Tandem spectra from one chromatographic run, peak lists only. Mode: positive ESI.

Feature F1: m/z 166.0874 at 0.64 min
77.040 [953] / 84.959 [643] / 95.055 [510] / 102.972 [1841] / 103.056 [10000] / 104.053 [599] / 105.046 [554] / 118.071 [532] / 120.083 [3481] / 142.987 [842]

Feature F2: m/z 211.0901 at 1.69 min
84.960 [2769] / 95.053 [887] / 134.076 [914] / 168.069 [10000] / 169.072 [1639] / 182.093 [1022] / 183.088 [1909] / 196.064 [2769] / 197.062 [1344] / 211.087 [5566]

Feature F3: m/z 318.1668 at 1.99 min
70.066 [2323] / 86.102 [1394] / 120.079 [1476] / 125.078 [1694] / 227.121 [2158] / 228.113 [1666] / 244.163 [1448] / 255.113 [1394] / 300.169 [10000] / 301.175 [2131]

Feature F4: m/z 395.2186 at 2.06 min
110.071 [7617] / 155.094 [10000] / 217.119 [7070] / 221.104 [1990] / 229.160 [1780] / 238.133 [2356] / 245.112 [2382] / 249.097 [5264] / 266.124 [9790] / 314.175 [3088]

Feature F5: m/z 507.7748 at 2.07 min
110.076 [2069] / 191.082 [2251] / 217.120 [10000] / 237.111 [4563] / 266.124 [4158] / 314.173 [4949] / 327.158 [2191] / 345.167 [2109] / 363.175 [3772] / 474.206 [6206]

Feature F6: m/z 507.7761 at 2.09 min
110.075 [2837] / 191.080 [2317] / 217.119 [10000] / 235.116 [2742] / 266.124 [2810] / 314.170 [6279] / 315.171 [1865] / 346.152 [2377] / 363.179 [4258] / 474.209 [3042]

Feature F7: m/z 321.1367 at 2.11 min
125.069 [2119] / 129.101 [1821] / 159.095 [1920] / 174.030 [1755] / 227.119 [5068] / 243.107 [2020] / 244.167 [1953] / 255.086 [2483] / 300.168 [10000] / 301.164 [2881]

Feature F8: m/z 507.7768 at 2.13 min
110.072 [2081] / 155.093 [2693] / 217.118 [10000] / 237.118 [1560] / 266.125 [3394] / 314.171 [5396] / 345.168 [1807] / 346.151 [2081] / 363.175 [4053] / 474.209 [3445]

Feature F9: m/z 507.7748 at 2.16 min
191.080 [2244] / 199.108 [1674] / 213.122 [3838] / 217.118 [10000] / 266.127 [4922] / 300.147 [1831] / 314.170 [6045] / 345.164 [2659] / 446.210 [1732] / 474.209 [1989]

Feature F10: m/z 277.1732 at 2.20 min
70.070 [1293] / 84.049 [1859] / 86.100 [1927] / 130.050 [998] / 169.135 [2358] / 183.150 [10000] / 194.135 [952] / 211.145 [1769] / 212.149 [1247] / 227.103 [2993]

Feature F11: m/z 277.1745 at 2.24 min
70.067 [9521] / 71.072 [2798] / 84.045 [4744] / 86.099 [5117] / 147.076 [2218] / 169.134 [4165] / 183.148 [10000] / 184.153 [2900] / 211.146 [4539] / 234.950 [2900]

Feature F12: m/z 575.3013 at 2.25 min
120.084 [2050] / 217.132 [5718] / 218.136 [1550] / 226.118 [3584] / 245.129 [7549] / 246.134 [2150] / 331.164 [3101] / 428.212 [10000] / 470.232 [1533] / 575.310 [1917]

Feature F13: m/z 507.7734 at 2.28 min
110.074 [2070] / 181.096 [1616] / 215.136 [1970] / 217.116 [10000] / 314.167 [3384] / 337.189 [1541] / 363.177 [2374] / 473.223 [1490] / 474.218 [1490] / 477.274 [1414]

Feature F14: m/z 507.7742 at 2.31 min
208.109 [2218] / 217.119 [10000] / 266.125 [5332] / 314.173 [4802] / 315.174 [2615] / 345.172 [3113] / 346.152 [2749] / 347.159 [2119] / 363.182 [3213] / 474.204 [5830]

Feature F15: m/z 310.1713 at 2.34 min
70.065 [2212] / 120.081 [2505] / 121.085 [1409] / 130.089 [2212] / 147.114 [5088] / 181.096 [2015] / 217.134 [2837] / 226.157 [1957] / 244.167 [10000] / 300.173 [1252]

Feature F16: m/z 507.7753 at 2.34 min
191.085 [5337] / 208.111 [4219] / 217.121 [9736] / 249.100 [2625] / 266.128 [2861] / 314.171 [10000] / 345.167 [2449] / 346.156 [5103] / 363.181 [3835] / 474.210 [5986]

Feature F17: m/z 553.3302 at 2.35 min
72.082 [1250] / 133.064 [1373] / 195.076 [1558] / 211.143 [2603] / 212.103 [4734] / 229.157 [7666] / 230.115 [10000] / 244.128 [7007] / 245.121 [1537] / 309.145 [1947]

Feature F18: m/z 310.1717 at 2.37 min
70.068 [2852] / 84.083 [2581] / 104.054 [1498] / 120.083 [3850] / 129.105 [1388] / 147.112 [3291] / 217.134 [5854] / 244.166 [10000] / 245.168 [2903] / 300.171 [1168]

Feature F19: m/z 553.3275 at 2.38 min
183.149 [2012] / 211.142 [3008] / 212.102 [4624] / 229.152 [10000] / 230.156 [1824] / 244.128 [6709] / 245.113 [1484] / 325.188 [2651] / 326.173 [2030] / 440.250 [1898]

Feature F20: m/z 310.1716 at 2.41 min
70.067 [4707] / 84.082 [2007] / 104.054 [1974] / 120.085 [6206] / 130.088 [2537] / 147.114 [4829] / 217.136 [6099] / 244.166 [10000] / 245.166 [1963] / 300.175 [1952]

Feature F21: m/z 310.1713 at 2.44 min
70.069 [4053] / 84.084 [2710] / 120.083 [3210] / 130.085 [3132] / 147.114 [3447] / 148.116 [1763] / 217.140 [1790] / 226.156 [2421] / 244.167 [10000] / 245.138 [2421]

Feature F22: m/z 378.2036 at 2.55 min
86.097 [9580] / 167.082 [6211] / 175.071 [2421] / 195.076 [3027] / 201.121 [2448] / 203.067 [3315] / 212.103 [6001] / 229.153 [10000] / 239.141 [3579] / 309.152 [3420]

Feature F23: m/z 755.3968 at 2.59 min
167.082 [2167] / 195.078 [1934] / 212.104 [9268] / 213.106 [2034] / 229.154 [10000] / 230.160 [1633] / 244.131 [1833] / 423.219 [2134] / 440.247 [7798] / 441.251 [2600]

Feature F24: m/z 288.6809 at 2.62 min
110.073 [10000] / 111.075 [1383] / 122.044 [1415] / 169.063 [1190] / 173.014 [1254] / 176.113 [1061] / 178.136 [3120] / 223.155 [3345] / 251.150 [1254] / 252.102 [1769]

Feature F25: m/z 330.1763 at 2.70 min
118.085 [2207] / 120.082 [3379] / 141.106 [5381] / 169.097 [8447] / 199.111 [4207] / 217.131 [10000] / 227.108 [2069] / 245.127 [3035] / 270.158 [2551] / 298.159 [4897]

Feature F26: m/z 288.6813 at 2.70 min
86.096 [1099] / 95.065 [909] / 110.072 [10000] / 116.075 [3320] / 178.135 [4314] / 223.156 [9746] / 224.161 [867] / 251.148 [1649] / 252.158 [867] / 270.187 [1501]

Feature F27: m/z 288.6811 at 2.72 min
70.071 [1406] / 110.075 [10000] / 111.079 [1139] / 116.071 [1210] / 178.134 [7510] / 206.140 [1228] / 223.157 [4751] / 224.158 [1334] / 251.153 [1299] / 252.157 [997]

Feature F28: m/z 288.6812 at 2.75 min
70.068 [1796] / 93.050 [803] / 95.061 [724] / 110.072 [10000] / 111.070 [724] / 116.073 [2441] / 139.066 [724] / 178.135 [5088] / 223.156 [3953] / 251.154 [3054]

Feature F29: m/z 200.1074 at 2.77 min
156.966 [856] / 159.066 [2339] / 167.076 [798] / 168.087 [1406] / 172.076 [3193] / 174.973 [1008] / 176.978 [1179] / 184.076 [7129] / 185.084 [1122] / 200.107 [10000]

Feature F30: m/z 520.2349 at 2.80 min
391.684 [5791] / 392.175 [2478] / 394.193 [3689] / 422.198 [2277] / 430.187 [5186] / 430.687 [2478] / 475.727 [10000] / 476.226 [3545] / 476.728 [2103] / 512.228 [2162]

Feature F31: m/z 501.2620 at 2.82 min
70.066 [1630] / 155.079 [2749] / 183.150 [2390] / 213.088 [1770] / 217.139 [1830] / 230.114 [10000] / 233.130 [2710] / 252.134 [1760] / 337.223 [1920] / 365.223 [1720]

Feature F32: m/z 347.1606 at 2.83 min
91.053 [4239] / 136.076 [9908] / 222.114 [5312] / 258.125 [3658] / 263.133 [3973] / 271.126 [5354] / 272.136 [10000] / 302.146 [3569] / 310.153 [8081] / 333.164 [3750]

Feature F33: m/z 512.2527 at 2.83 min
70.067 [3232] / 136.078 [10000] / 183.152 [3835] / 217.132 [3835] / 233.124 [3271] / 359.203 [4060] / 383.693 [2368] / 429.129 [1918] / 501.280 [2856] / 502.260 [2856]

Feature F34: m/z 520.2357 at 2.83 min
272.139 [2451] / 310.151 [1853] / 391.684 [2578] / 394.194 [2037] / 394.694 [2002] / 454.201 [1450] / 463.218 [1519] / 475.725 [10000] / 476.234 [3499] / 511.724 [1749]

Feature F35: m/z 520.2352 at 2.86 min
136.074 [2822] / 272.130 [3542] / 373.181 [2351] / 391.687 [4858] / 392.183 [2351] / 394.191 [4922] / 430.190 [3542] / 475.728 [10000] / 476.233 [5801] / 511.715 [2477]

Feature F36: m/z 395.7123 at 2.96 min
120.084 [3298] / 198.048 [1509] / 217.136 [10000] / 227.134 [1895] / 229.153 [4841] / 230.155 [1825] / 233.125 [2598] / 245.128 [4983] / 261.124 [3193] / 337.166 [1438]

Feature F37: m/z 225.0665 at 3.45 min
128.049 [629] / 138.969 [673] / 152.051 [2321] / 171.062 [694] / 179.062 [10000] / 203.103 [716] / 206.139 [651] / 207.058 [5684] / 209.087 [889] / 225.065 [1215]

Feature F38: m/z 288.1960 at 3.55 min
159.066 [3479] / 160.073 [1755] / 171.066 [1348] / 172.074 [1912] / 175.067 [3323] / 184.076 [4014] / 198.093 [1755] / 270.185 [10000] / 286.181 [1191] / 288.199 [1755]

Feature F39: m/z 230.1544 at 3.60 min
133.980 [7705] / 147.070 [4753] / 158.059 [5244] / 159.067 [9834] / 161.050 [4426] / 175.061 [8525] / 185.079 [3936] / 194.947 [4099] / 200.062 [6558] / 230.150 [10000]

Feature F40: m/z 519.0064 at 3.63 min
212.112 [939] / 245.128 [971] / 258.143 [1489] / 260.164 [10000] / 261.162 [1198] / 294.911 [939] / 336.780 [1294] / 348.877 [971] / 443.293 [1036] / 450.827 [1198]

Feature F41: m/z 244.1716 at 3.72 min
145.055 [136] / 158.060 [278] / 159.069 [5630] / 160.073 [707] / 172.076 [2505] / 173.080 [371] / 184.077 [643] / 185.085 [287] / 242.153 [271] / 244.171 [10000]

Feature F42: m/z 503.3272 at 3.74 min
130.062 [484] / 226.045 [484] / 242.158 [912] / 243.154 [707] / 244.169 [10000] / 245.178 [1527] / 258.147 [764] / 260.163 [3855] / 262.157 [633] / 320.831 [559]

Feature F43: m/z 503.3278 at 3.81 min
172.068 [562] / 242.158 [1885] / 244.172 [10000] / 245.171 [1462] / 258.150 [1027] / 260.164 [4768] / 261.169 [492] / 276.342 [492] / 407.310 [520] / 455.727 [436]

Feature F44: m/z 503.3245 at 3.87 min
130.069 [625] / 183.074 [809] / 242.155 [2133] / 244.171 [10000] / 245.171 [1177] / 258.151 [1562] / 259.154 [790] / 260.165 [5479] / 261.168 [938] / 389.851 [1544]

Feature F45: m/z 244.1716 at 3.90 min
130.064 [291] / 159.069 [4976] / 160.074 [641] / 172.077 [1747] / 173.081 [468] / 184.076 [2097] / 185.083 [1110] / 186.089 [311] / 242.153 [1556] / 244.170 [10000]

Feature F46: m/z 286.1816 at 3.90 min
159.068 [2822] / 172.078 [2405] / 175.061 [1458] / 183.070 [1384] / 184.072 [2495] / 186.062 [1311] / 198.094 [3115] / 202.088 [1621] / 212.110 [1985] / 286.180 [10000]

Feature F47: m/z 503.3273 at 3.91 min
184.070 [654] / 198.092 [390] / 242.152 [4839] / 243.159 [1181] / 244.170 [10000] / 245.173 [2339] / 246.168 [401] / 260.162 [5459] / 261.171 [723] / 282.147 [482]

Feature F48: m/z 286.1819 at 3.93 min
158.058 [1902] / 159.069 [4099] / 172.078 [3411] / 175.066 [2803] / 183.072 [2393] / 184.075 [4824] / 188.070 [1510] / 198.092 [3040] / 269.916 [1333] / 286.181 [10000]

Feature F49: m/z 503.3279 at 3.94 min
242.160 [345] / 244.171 [10000] / 245.174 [1602] / 260.167 [2637] / 261.167 [472] / 413.676 [202]

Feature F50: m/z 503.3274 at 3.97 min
186.088 [762] / 242.157 [608] / 244.169 [10000] / 245.176 [1289] / 258.184 [372] / 260.167 [4863] / 261.165 [1061] / 361.381 [290] / 375.870 [272] / 421.073 [309]

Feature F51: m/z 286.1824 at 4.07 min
158.059 [2205] / 159.069 [6328] / 162.058 [1458] / 172.074 [3489] / 175.062 [2852] / 183.068 [2922] / 184.077 [4900] / 188.072 [1621] / 198.092 [5977] / 286.182 [10000]

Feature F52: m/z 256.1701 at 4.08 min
146.058 [3474] / 158.059 [2175] / 159.071 [10000] / 172.078 [7227] / 175.060 [3613] / 184.075 [5791] / 185.081 [4631] / 186.058 [7578] / 214.091 [2070] / 256.171 [5122]

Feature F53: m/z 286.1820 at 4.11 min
159.067 [3750] / 162.055 [1567] / 172.075 [2338] / 175.062 [1274] / 183.071 [1070] / 184.075 [5322] / 198.093 [3647] / 200.069 [1077] / 212.109 [1132] / 286.179 [10000]

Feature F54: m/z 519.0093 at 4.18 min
229.083 [219] / 258.183 [1899] / 259.184 [414] / 260.164 [10000] / 261.175 [1337] / 263.144 [227] / 265.089 [274] / 313.859 [227] / 351.369 [235] / 433.802 [320]

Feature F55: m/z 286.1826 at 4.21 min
158.059 [1578] / 159.069 [4248] / 172.078 [1704] / 175.062 [1575] / 183.070 [1763] / 184.076 [6099] / 185.082 [1346] / 198.091 [5884] / 212.106 [1260] / 286.179 [10000]

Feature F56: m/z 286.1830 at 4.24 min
158.061 [1663] / 159.068 [3694] / 162.054 [1567] / 172.075 [1790] / 183.067 [1927] / 184.076 [5029] / 185.082 [1567] / 198.091 [5679] / 199.095 [1107] / 286.181 [10000]

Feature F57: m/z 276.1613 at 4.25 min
147.070 [858] / 159.069 [5024] / 160.074 [1323] / 162.055 [941] / 172.076 [972] / 175.063 [4343] / 176.070 [1107] / 188.069 [2234] / 273.206 [1603] / 274.181 [10000]

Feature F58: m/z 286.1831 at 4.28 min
158.061 [2375] / 159.068 [3804] / 162.055 [1167] / 172.077 [2939] / 183.069 [1461] / 184.075 [4741] / 185.084 [1333] / 186.084 [1392] / 198.091 [7393] / 286.181 [10000]

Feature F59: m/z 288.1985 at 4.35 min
158.061 [869] / 159.068 [4775] / 162.056 [1411] / 172.075 [1879] / 183.067 [652] / 184.075 [2083] / 186.087 [1411] / 198.090 [1598] / 286.179 [3398] / 288.197 [10000]

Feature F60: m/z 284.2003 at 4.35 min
158.058 [2625] / 159.069 [7354] / 162.054 [2583] / 172.076 [2810] / 183.067 [3181] / 184.076 [9219] / 185.083 [2810] / 186.058 [2644] / 198.090 [10000] / 284.199 [2095]

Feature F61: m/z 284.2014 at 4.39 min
158.060 [3105] / 159.069 [6938] / 162.055 [2491] / 172.077 [4131] / 183.068 [3738] / 184.075 [9453] / 185.083 [3105] / 198.090 [10000] / 212.107 [2372] / 284.203 [3252]

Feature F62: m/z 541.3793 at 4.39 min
159.071 [205] / 185.085 [250] / 270.185 [10000] / 271.190 [1559] / 272.201 [6958] / 273.202 [954] / 286.180 [323]

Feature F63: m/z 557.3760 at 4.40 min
270.187 [10000] / 271.192 [2360] / 272.201 [7793] / 273.201 [1099] / 284.202 [464] / 286.180 [3914] / 287.183 [423] / 288.198 [6396] / 289.196 [968] / 448.448 [399]

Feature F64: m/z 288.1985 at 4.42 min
158.061 [900] / 159.069 [4514] / 160.072 [761] / 162.056 [1080] / 172.076 [1434] / 184.075 [1569] / 186.090 [1090] / 198.091 [1715] / 286.181 [2588] / 288.197 [10000]

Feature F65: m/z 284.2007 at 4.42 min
158.061 [3093] / 159.068 [4795] / 162.056 [1531] / 172.077 [3142] / 175.064 [1505] / 183.069 [3787] / 184.077 [8628] / 185.083 [2573] / 186.058 [1903] / 198.092 [10000]

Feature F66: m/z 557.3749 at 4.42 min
184.083 [369] / 198.092 [429] / 270.186 [10000] / 271.190 [2448] / 272.202 [8262] / 273.207 [959] / 286.182 [7144] / 287.189 [1503] / 288.196 [6157] / 289.204 [1388]

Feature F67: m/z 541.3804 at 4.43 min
172.081 [302] / 270.186 [10000] / 271.186 [2140] / 272.200 [5967] / 273.205 [1302] / 286.184 [531]

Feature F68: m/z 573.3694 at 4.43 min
172.076 [232] / 185.089 [271] / 244.171 [254] / 260.162 [350] / 273.204 [305] / 286.180 [10000] / 287.183 [2803] / 288.197 [7769] / 289.202 [808] / 449.015 [237]

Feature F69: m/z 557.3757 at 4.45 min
146.067 [380] / 188.076 [614] / 270.185 [8135] / 271.190 [1028] / 272.201 [10000] / 273.202 [1210] / 286.181 [8438] / 287.182 [1694] / 288.197 [9048] / 289.200 [1236]

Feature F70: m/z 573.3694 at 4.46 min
159.063 [301] / 170.075 [220] / 202.086 [210] / 272.204 [296] / 284.201 [279] / 286.180 [10000] / 287.182 [1908] / 288.196 [4287] / 289.193 [258] / 471.260 [226]

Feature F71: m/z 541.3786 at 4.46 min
185.086 [394] / 247.981 [207] / 270.185 [10000] / 271.187 [1409] / 272.200 [5840] / 273.205 [1602] / 286.181 [814] / 480.797 [213]

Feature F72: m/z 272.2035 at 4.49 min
159.070 [3418] / 160.072 [498] / 168.082 [348] / 172.077 [2046] / 173.081 [455] / 184.077 [2998] / 185.084 [1447] / 186.091 [654] / 270.187 [3628] / 272.202 [10000]

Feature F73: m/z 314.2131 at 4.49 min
130.069 [2534] / 159.068 [6040] / 160.071 [1504] / 172.074 [1663] / 183.066 [1531] / 184.074 [4062] / 188.072 [1531] / 198.094 [3193] / 199.099 [1425] / 314.214 [10000]

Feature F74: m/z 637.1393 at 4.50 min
175.063 [2450] / 260.163 [10000] / 276.936 [2622] / 293.010 [1339] / 294.939 [4187] / 295.936 [1510] / 307.025 [1653] / 534.095 [1766] / 536.088 [5498] / 537.103 [1196]

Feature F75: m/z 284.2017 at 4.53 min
158.058 [1277] / 159.068 [6152] / 160.073 [2236] / 172.075 [2361] / 175.061 [1689] / 184.075 [4492] / 186.066 [1362] / 188.068 [998] / 198.092 [4021] / 284.203 [10000]

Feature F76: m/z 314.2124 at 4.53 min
159.071 [5522] / 160.073 [2227] / 162.054 [1791] / 172.079 [3145] / 175.062 [1703] / 184.076 [6987] / 185.082 [1833] / 198.091 [2206] / 312.193 [2751] / 314.213 [10000]

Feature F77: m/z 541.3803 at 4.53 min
185.084 [200] / 270.186 [10000] / 271.191 [1589] / 272.202 [7700] / 273.205 [1200]

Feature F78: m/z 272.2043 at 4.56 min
159.070 [4062] / 160.073 [442] / 168.082 [237] / 172.077 [2128] / 173.082 [425] / 184.077 [2661] / 185.083 [1194] / 186.091 [485] / 270.188 [3069] / 272.204 [10000]

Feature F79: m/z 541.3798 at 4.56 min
270.185 [6548] / 271.189 [1093] / 272.200 [10000] / 273.204 [1317]

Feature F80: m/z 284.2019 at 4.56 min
146.062 [2253] / 159.070 [10000] / 172.077 [4453] / 175.063 [3909] / 184.073 [3750] / 185.081 [1672] / 186.079 [2800] / 188.069 [2905] / 198.090 [5405] / 284.201 [5142]

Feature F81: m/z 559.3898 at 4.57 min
270.187 [4590] / 271.193 [1287] / 272.201 [10000] / 273.206 [2825] / 274.205 [347] / 287.179 [295] / 288.197 [8979] / 289.199 [1832] / 290.205 [235] / 298.213 [283]

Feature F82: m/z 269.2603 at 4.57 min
159.069 [6182] / 160.073 [352] / 168.082 [978] / 172.077 [3870] / 173.081 [557] / 184.076 [10000] / 185.083 [5454] / 186.091 [1225] / 198.092 [623] / 199.096 [363]

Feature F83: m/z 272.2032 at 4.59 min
159.069 [3274] / 160.073 [434] / 172.076 [1968] / 173.080 [260] / 175.063 [478] / 184.076 [2233] / 185.082 [1392] / 186.089 [369] / 270.186 [3262] / 272.202 [10000]

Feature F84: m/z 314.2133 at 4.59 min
158.060 [2520] / 159.068 [5029] / 160.073 [2190] / 162.054 [2032] / 172.077 [4216] / 175.065 [2556] / 184.075 [5708] / 186.087 [1659] / 196.076 [1674] / 314.211 [10000]

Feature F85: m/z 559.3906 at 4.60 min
269.107 [538] / 270.185 [5059] / 271.190 [889] / 272.200 [9297] / 273.205 [1265] / 288.195 [10000] / 289.202 [951] / 298.220 [976] / 299.218 [939] / 380.145 [500]

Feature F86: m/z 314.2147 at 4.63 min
158.061 [1497] / 159.069 [6284] / 160.077 [1409] / 162.056 [1342] / 172.077 [4553] / 175.061 [1437] / 184.077 [3413] / 188.070 [1512] / 296.198 [1082] / 314.213 [10000]

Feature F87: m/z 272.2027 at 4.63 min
159.068 [2693] / 172.077 [1978] / 173.079 [647] / 175.063 [1384] / 184.075 [2839] / 185.082 [1691] / 186.088 [760] / 188.071 [400] / 270.187 [4187] / 272.202 [10000]

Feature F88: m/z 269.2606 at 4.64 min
130.061 [368] / 145.052 [373] / 159.069 [3762] / 168.082 [1476] / 172.076 [1724] / 182.092 [362] / 184.075 [10000] / 185.083 [3435] / 186.092 [1108] / 198.095 [327]

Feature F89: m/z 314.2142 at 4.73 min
158.060 [2427] / 159.069 [6284] / 162.056 [1669] / 172.077 [4919] / 184.076 [5576] / 185.084 [1957] / 196.076 [1460] / 198.090 [1908] / 312.198 [1615] / 314.214 [10000]

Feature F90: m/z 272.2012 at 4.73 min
159.069 [4790] / 168.080 [668] / 172.076 [1423] / 175.064 [3459] / 184.077 [3582] / 185.085 [1122] / 186.082 [508] / 188.070 [882] / 270.186 [4282] / 272.201 [10000]

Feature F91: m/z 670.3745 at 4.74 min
185.011 [3279] / 263.048 [2449] / 315.108 [10000] / 333.110 [3445] / 381.264 [6597] / 391.166 [2864] / 503.244 [4233] / 527.320 [3154] / 537.218 [4275] / 563.301 [2490]

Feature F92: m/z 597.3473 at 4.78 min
121.071 [307] / 263.115 [315] / 296.205 [356] / 298.217 [10000] / 299.223 [2747] / 314.219 [1503] / 331.154 [315] / 391.156 [339] / 409.183 [307] / 553.433 [339]

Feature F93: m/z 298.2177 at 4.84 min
159.069 [3833] / 160.073 [511] / 172.074 [2729] / 173.081 [901] / 183.066 [663] / 184.073 [1329] / 198.089 [710] / 210.089 [1221] / 296.201 [2971] / 298.217 [10000]

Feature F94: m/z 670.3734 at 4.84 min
171.139 [2693] / 211.135 [2549] / 227.023 [2788] / 263.042 [3511] / 315.113 [7065] / 333.111 [2452] / 381.259 [10000] / 503.240 [6685] / 527.316 [4280] / 537.227 [2549]

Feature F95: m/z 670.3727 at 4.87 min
85.029 [2086] / 211.134 [2208] / 245.031 [2883] / 315.103 [6504] / 381.255 [10000] / 391.167 [2229] / 409.170 [3230] / 503.246 [4028] / 527.308 [2720] / 537.225 [2720]

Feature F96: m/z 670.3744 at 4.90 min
185.014 [2800] / 245.033 [3159] / 315.104 [10000] / 373.156 [2927] / 381.261 [9604] / 409.171 [4399] / 503.250 [3843] / 527.320 [3015] / 537.229 [2800] / 561.297 [3303]

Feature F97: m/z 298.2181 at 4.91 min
146.052 [347] / 159.069 [2089] / 160.075 [798] / 172.078 [1829] / 183.071 [418] / 184.076 [1443] / 185.083 [1069] / 186.093 [320] / 296.204 [418] / 298.218 [10000]

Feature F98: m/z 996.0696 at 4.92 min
85.026 [1434] / 171.138 [1582] / 299.119 [1456] / 391.155 [1456] / 409.174 [1709] / 524.309 [1666] / 537.230 [1603] / 555.232 [2109] / 689.344 [10000] / 690.352 [2194]

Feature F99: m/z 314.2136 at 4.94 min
159.067 [2316] / 162.058 [975] / 172.074 [2063] / 175.063 [3445] / 184.075 [1499] / 186.090 [853] / 188.071 [1504] / 198.092 [1119] / 312.232 [2791] / 314.212 [10000]

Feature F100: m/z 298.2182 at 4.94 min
159.068 [2686] / 160.072 [446] / 168.078 [698] / 172.076 [3391] / 184.076 [4023] / 185.083 [1770] / 186.091 [787] / 210.093 [486] / 296.198 [869] / 298.218 [10000]

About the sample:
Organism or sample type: Pseudomonas aeruginosa
MS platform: microTOF LC
Strain: PA14
Extract: ethyl acetate/methanol
Genotype: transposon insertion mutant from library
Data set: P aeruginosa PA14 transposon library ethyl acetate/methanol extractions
